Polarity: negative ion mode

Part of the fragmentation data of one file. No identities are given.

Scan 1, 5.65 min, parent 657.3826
61.988 999
594.390 45
657.383 299

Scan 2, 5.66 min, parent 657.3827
61.988 999
594.386 39
657.383 291

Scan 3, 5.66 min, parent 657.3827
61.988 999
594.387 43
657.383 325

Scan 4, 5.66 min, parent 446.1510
349.086 91
377.081 196
446.152 999

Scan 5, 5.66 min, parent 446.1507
446.151 999

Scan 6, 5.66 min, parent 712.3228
712.323 999

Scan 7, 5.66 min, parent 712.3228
99.926 90
116.929 999

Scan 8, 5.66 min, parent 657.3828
61.988 999
594.388 22

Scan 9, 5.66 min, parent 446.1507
349.086 92
377.081 196
414.125 20
446.152 999

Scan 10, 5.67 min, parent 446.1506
349.085 88
377.080 197
446.151 999

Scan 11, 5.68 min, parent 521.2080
521.208 999

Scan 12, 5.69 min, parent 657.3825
61.988 999
594.388 33
657.383 281

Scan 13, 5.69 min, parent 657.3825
61.988 999
341.220 21
594.388 60
657.383 356

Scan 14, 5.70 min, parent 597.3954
594.387 999
595.390 349

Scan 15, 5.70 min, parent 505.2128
435.173 233
505.217 999

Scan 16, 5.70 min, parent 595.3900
594.387 999
595.390 349

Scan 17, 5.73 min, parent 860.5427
96.960 999
265.148 955

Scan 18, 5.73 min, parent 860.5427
96.960 999
265.148 964

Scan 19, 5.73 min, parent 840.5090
424.256 531
722.483 999
840.510 745

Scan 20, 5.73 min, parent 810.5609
810.561 999

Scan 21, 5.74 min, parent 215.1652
215.165 999

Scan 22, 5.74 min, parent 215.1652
169.160 964
215.166 999

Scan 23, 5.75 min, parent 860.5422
860.542 999

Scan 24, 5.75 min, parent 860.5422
96.960 116
265.148 999
860.543 77

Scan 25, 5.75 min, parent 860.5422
96.960 116
265.148 999
860.543 91

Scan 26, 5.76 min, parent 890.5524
890.552 999

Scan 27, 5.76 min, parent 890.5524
96.960 120
265.148 999
890.554 135

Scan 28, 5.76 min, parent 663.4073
110.025 675
395.328 383
421.344 999
439.354 328

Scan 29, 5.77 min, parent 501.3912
501.391 999

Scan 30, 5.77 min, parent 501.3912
159.114 483
201.125 144
441.370 999
501.393 646
